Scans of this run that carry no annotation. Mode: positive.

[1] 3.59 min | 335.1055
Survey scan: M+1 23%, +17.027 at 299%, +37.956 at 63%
116.069;100

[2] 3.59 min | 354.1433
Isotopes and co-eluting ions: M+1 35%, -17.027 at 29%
130.062;100 134.052;50 150.049;100 152.067;100 152.083;100 162.037;50 163.087;100 207.084;100 225.074;50 248.064;50 263.110;50 267.109;50 275.126;100 281.128;100 292.138;50 293.111;50 293.131;50 310.154;50

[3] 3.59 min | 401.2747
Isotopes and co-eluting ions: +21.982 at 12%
72.082;67 86.096;100 185.157;67 185.166;67 189.124;33 207.084;33 213.165;67 264.148;33 298.127;67 298.156;67 302.190;33

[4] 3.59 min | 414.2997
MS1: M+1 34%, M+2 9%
76.042;50 81.066;25 95.082;25 105.074;25 119.078;25 121.108;25 133.095;25 135.121;50 147.116;25 149.131;25 158.083;50 161.128;25 201.164;50 213.160;50 215.180;50 243.212;50 321.265;75 339.262;100

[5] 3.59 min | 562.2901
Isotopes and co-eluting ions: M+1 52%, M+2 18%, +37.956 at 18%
86.097;100 174.049;50 187.106;50 189.122;50 272.786;50 282.177;50 287.123;50 287.140;50 356.143;100 356.156;100 356.178;50 374.168;100 455.205;50 503.341;50

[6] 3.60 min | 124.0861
41.025;50 42.033;100 124.083;50

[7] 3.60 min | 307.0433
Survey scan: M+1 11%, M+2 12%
137.048;100

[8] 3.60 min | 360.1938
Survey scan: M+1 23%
116.017;33 136.077;33 147.118;33 162.012;33 165.119;33 182.148;67 182.167;67 212.175;33 223.107;67 223.124;67 240.134;100 257.169;67 257.190;67 280.137;33 315.171;33

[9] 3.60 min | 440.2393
86.093;10 98.920;10 104.107;100 184.068;48 258.101;10 363.173;10 422.237;19

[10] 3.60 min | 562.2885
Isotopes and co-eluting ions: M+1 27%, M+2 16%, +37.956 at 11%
86.096;67 159.119;33 174.054;33 282.177;33 287.132;33 346.176;33 356.156;100 356.178;67 356.188;67 455.241;33

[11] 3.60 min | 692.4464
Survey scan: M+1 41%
184.072;99 692.454;100

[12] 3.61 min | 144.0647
98.059;100

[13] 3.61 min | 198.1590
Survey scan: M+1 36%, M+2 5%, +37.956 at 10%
72.080;100 74.930;100 114.085;33 114.094;67

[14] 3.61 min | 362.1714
70.067;50 72.086;100 215.133;50 252.066;50 256.098;100

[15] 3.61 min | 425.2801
102.054;100 322.233;100 322.271;100

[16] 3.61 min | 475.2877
70.061;100 86.095;100 183.141;100 211.138;100 265.145;100

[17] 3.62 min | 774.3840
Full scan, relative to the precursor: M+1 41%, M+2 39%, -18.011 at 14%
184.072;50 508.252;50 508.287;100 598.545;50 774.387;50

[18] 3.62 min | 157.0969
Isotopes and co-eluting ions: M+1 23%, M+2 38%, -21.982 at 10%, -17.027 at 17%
60.057;75 69.044;75 74.929;100 74.935;75 113.065;25 113.074;50

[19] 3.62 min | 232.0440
88.029;5 112.107;5 130.048;5 132.079;5 133.084;5 146.060;10 160.076;39 161.085;100 176.102;5

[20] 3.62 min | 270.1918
110.036;8 137.049;56 138.050;100 161.075;8 183.147;8 211.142;8 211.161;16

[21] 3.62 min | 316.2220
86.093;100 109.049;16 134.055;31 134.065;31 199.184;16 207.076;16 217.064;16 235.070;31 241.085;47 253.069;16 258.072;16 270.113;16 299.089;16

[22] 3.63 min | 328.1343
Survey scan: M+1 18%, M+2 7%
60.053;100 97.023;13 196.078;13

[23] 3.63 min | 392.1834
70.061;25 86.097;50 104.051;75 136.072;25 181.036;25 229.144;75 229.155;100

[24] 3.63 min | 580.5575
286.060;100 299.103;100 371.103;100

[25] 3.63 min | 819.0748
340.057;33 442.041;33 442.082;33 444.029;33 444.058;67 446.039;33 446.056;67 448.038;33 448.056;33 497.043;100 499.016;33 499.078;33 501.052;100 501.096;33 552.022;33 552.052;33 711.044;33 712.060;33

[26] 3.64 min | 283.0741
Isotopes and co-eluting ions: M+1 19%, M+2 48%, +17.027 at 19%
71.032;50 122.059;100 180.032;50 180.068;50

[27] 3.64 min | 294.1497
80.949;50 86.100;50 122.991;50 130.104;100 137.054;50

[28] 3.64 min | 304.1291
109.071;50 111.113;50 146.056;50 147.050;50 149.065;50 155.082;50 188.061;50 188.080;100 241.080;50 269.090;50

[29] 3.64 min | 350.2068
80.944;12 82.941;12 86.095;25 120.083;100 191.120;25 233.066;12

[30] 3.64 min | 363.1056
88.018;50 227.066;50 235.066;100 235.079;50 242.091;50 257.088;50 288.086;50 299.103;50

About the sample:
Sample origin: Homo sapiens
Mass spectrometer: ABI Sciex 6600 TripleTOF
Study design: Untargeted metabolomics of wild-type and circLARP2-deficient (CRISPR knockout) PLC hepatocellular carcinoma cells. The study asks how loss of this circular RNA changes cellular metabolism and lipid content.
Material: Cultured cells
Strain: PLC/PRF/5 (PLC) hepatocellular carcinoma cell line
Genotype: wild type
This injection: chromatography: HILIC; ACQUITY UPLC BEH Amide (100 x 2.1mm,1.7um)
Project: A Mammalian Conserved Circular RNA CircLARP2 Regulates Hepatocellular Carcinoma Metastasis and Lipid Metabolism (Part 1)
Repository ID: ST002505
